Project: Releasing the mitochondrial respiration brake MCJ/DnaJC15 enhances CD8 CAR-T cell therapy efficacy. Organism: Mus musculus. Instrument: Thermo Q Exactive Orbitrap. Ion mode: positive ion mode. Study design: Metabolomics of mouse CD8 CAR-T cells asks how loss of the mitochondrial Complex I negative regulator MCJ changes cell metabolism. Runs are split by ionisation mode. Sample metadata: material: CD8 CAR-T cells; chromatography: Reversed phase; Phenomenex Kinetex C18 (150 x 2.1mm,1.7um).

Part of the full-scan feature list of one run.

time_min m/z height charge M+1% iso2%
2.09 355.278 7.2e4 - - -
2.09 789.547 6.4e4 - - -
2.09 257.138 6.1e4 - - -
2.09 405.750 5.7e4 - - -
2.09 828.538 5.6e4 - - -
2.09 725.532 5.6e4 - - -
2.09 450.322 5.0e5 1 31 -
2.09 113.071 4.3e5 - - -
2.09 493.353 1.4e5 2 46 -
2.09 136.022 8.5e4 - - -
2.09 387.180 6.2e4 - - -
2.09 754.566 6.2e4 - - -
2.09 820.586 6.2e4 - - -
2.09 788.672 6.1e4 - - -
2.09 734.527 4.7e4 - - -
2.10 525.375 2.1e5 - - -
2.10 385.347 1.7e5 - - -
2.10 768.554 1.1e5 - - -
2.10 291.217 1.0e5 - - -
2.10 272.258 9.9e4 - - -
2.10 297.170 9.7e4 - - -
2.10 370.355 9.5e4 - - -
2.10 484.840 6.5e4 - - -
2.10 708.545 6.2e4 - - -
2.10 217.122 4.3e4 - - -
2.10 787.605 9.4e5 1 31 -
2.10 84.398 7.3e5 - - -
2.10 766.575 6.8e5 1 51 -
2.10 744.555 5.3e5 - - -
2.10 352.291 3.8e5 2 52 -
2.10 744.591 2.9e5 - - -
2.10 86.953 2.6e5 - - -
2.10 768.591 2.3e5 - - -
2.10 87.177 2.0e5 - - -
2.10 84.509 1.7e5 - - -
2.10 759.635 1.4e5 - - -
2.10 718.540 1.3e5 - - -
2.10 259.094 1.3e5 - - -
2.10 367.336 1.2e5 - - -
2.10 746.569 1.2e5 - - -
2.10 109.065 1.2e5 - - -
2.10 870.550 1.2e5 - - -
2.10 759.528 1.1e5 - - -
2.10 357.803 1.1e5 - - -
2.10 812.617 1.0e5 - - -
2.10 87.064 1.0e5 - - -
2.10 724.528 9.9e4 - - -
2.10 471.340 9.1e4 - - -
2.10 87.288 9.0e4 - - -
2.10 89.843 8.7e4 - - -
2.10 87.401 7.5e4 - - -
2.10 694.429 7.1e4 - - -
2.10 639.407 6.7e4 - - -
2.10 839.564 6.5e4 - - -
2.10 152.071 5.8e4 - - -
2.10 787.033 5.7e4 - - -
2.10 407.848 5.5e4 - - -
2.10 773.589 5.1e4 - - -
2.10 267.196 5.1e4 - - -
2.10 301.075 4.9e4 - - -
2.11 353.230 8.9e5 1 19 -
2.11 295.227 8.2e5 - - -
2.11 790.576 6.1e5 - - -
2.11 279.093 4.9e5 1 23 -
2.11 313.237 4.6e5 - - -
2.11 151.112 2.5e5 - - -
2.11 151.075 2.1e5 - - -
2.11 344.289 1.6e5 - - -
2.11 818.591 1.1e5 - - -
2.11 776.560 1.1e5 - - -
2.11 786.656 1.0e5 - - -
2.11 343.173 1.0e5 - - -
2.11 277.216 1.0e5 - - -
2.11 384.325 8.4e4 - - -
2.11 515.868 8.2e4 - - -
2.11 848.563 7.1e4 - - -
2.11 74.060 6.6e4 - - -
2.11 360.311 6.2e4 - - -
2.11 207.138 4.9e4 - - -
2.11 84.621 4.5e4 - - -
2.11 566.304 4.5e4 - - -
2.11 167.107 4.3e4 - - -
2.11 300.290 6.8e5 1 20 -
2.11 338.217 2.8e5 - - -
2.11 251.125 2.7e5 - - -
2.11 282.279 2.4e5 1 18 -
2.11 390.212 1.9e5 - - -
2.11 395.168 1.3e5 - - -
2.11 588.414 1.0e5 2 74 -
2.11 716.559 8.3e4 - - -
2.11 393.330 7.6e4 - - -
2.11 197.154 7.0e4 - - -
2.11 462.827 5.9e4 - - -
2.11 123.081 5.7e4 - - -
2.11 386.350 5.4e4 - - -
2.11 690.434 5.2e4 - - -
2.11 632.440 5.0e4 - - -
2.11 357.302 1.6e5 - - -
2.11 616.177 1.1e5 - - -
2.11 192.138 1.1e5 - - -
